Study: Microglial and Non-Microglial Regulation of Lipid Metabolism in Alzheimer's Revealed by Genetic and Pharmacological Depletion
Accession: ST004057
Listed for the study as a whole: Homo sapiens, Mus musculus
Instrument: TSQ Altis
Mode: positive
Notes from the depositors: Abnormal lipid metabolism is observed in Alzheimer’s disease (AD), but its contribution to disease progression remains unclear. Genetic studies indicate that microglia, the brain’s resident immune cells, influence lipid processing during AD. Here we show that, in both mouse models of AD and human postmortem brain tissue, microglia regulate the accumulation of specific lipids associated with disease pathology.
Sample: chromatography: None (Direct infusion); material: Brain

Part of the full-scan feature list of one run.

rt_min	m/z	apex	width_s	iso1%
0.06	584.9	5.2e5	8	-
0.06	665.8	4.0e5	9	-
0.07	925.6	3.9e5	15	-
0.08	506.0	4.9e5	4	-
0.08	940.7	4.8e5	3	-
0.08	934.6	4.6e5	3	-
0.08	639.0	4.5e5	8	-
0.08	620.4	4.4e5	14	-
0.09	509.5	9.2e5	4	-
0.09	504.4	5.0e5	13	-
0.09	513.8	4.8e5	12	-
0.09	669.7	4.4e5	4	-
0.09	899.8	4.2e5	3	-
0.10	593.2	1.0e6	12	-
0.10	673.3	5.6e5	10	-
0.10	530.9	4.9e5	5	-
0.10	588.5	4.3e5	6	-
0.10	614.9	4.2e5	8	-
0.11	568.0	4.5e5	7	-
0.11	857.6	4.3e5	11	-
0.12	579.3	6.1e5	19	-
0.12	552.9	5.0e5	8	-
0.12	575.8	4.2e5	8	-
0.12	637.4	4.2e5	13	-
0.13	616.9	9.9e5	4	-
0.13	533.6	4.7e5	7	-
0.13	626.4	5.4e5	12	-
0.13	613.7	5.3e5	6	-
0.13	889.1	4.7e5	6	-
0.13	908.9	4.3e5	3	-
0.14	708.2	6.5e5	4	-
0.14	582.8	6.2e5	13	-
0.14	664.3	5.5e5	8	-
0.14	717.5	5.0e5	21	-
0.14	650.5	4.3e5	5	-
0.15	528.6	6.0e5	6	-
0.15	966.0	4.4e5	6	-
0.16	601.5	6.1e5	22	-
0.16	719.6	5.1e5	28	-
0.16	677.7	5.0e5	3	-
0.16	976.6	4.6e5	5	-
0.16	930.0	4.3e5	7	-
0.16	624.8	3.9e5	33	-
0.17	948.1	4.0e5	4	-
0.18	605.1	7.3e5	13	-
0.18	559.8	4.3e5	8	-
0.18	565.9	4.2e5	14	-
0.18	629.1	5.9e5	8	-
0.18	585.6	5.0e5	10	-
0.18	713.2	4.3e5	7	-
0.18	905.6	4.1e5	5	-
0.19	721.8	7.3e5	5	-
0.19	651.1	6.6e5	5	-
0.19	598.4	5.7e5	17	-
0.19	558.9	5.4e5	14	-
0.19	621.1	5.3e5	7	-
0.19	659.8	4.8e5	8	-
0.19	542.8	4.6e5	2	-
0.19	949.4	4.3e5	36	-
0.19	948.5	4.2e5	13	-
0.20	884.2	5.6e5	9	-
0.20	584.4	5.5e5	14	-
0.20	522.6	4.5e5	3	-
0.20	973.4	4.1e5	11	-
0.20	962.5	3.9e5	5	-
0.21	515.4	6.4e5	26	-
0.21	541.2	5.8e5	14	-
0.21	569.8	5.6e5	7	-
0.21	513.2	5.5e5	22	-
0.21	609.3	4.3e5	7	-
0.21	639.9	4.1e5	5	-
0.22	509.3	8.4e5	16	-
0.22	671.4	6.2e5	18	-
0.22	654.9	6.1e5	2	-
0.22	557.5	5.8e5	20	-
0.22	911.0	5.4e5	4	-
0.22	890.7	5.1e5	5	-
0.22	655.9	4.7e5	13	-
0.22	944.2	4.0e5	5	-
0.22	579.7	3.8e5	4	-
0.23	648.8	5.2e5	18	-
0.23	551.0	4.7e5	4	-
0.23	996.6	4.2e5	4	-
0.23	944.8	4.1e5	6	-
0.23	651.4	6.2e5	18	-
0.23	635.4	5.5e5	24	-
0.23	649.9	4.7e5	4	-
0.23	895.7	4.1e5	4	-
0.24	627.4	6.5e5	20	-
0.24	530.8	6.1e5	5	-
0.24	606.8	5.5e5	5	-
0.24	517.6	4.6e5	5	-
0.24	958.4	4.1e5	331	-
0.25	593.4	8.4e5	16	-
0.25	519.3	6.2e5	16	-
0.25	647.4	5.8e5	19	-
0.25	717.2	5.0e5	9	-
0.25	664.7	4.6e5	4	-
0.25	636.7	4.5e5	16	-
0.25	684.2	4.5e5	17	-
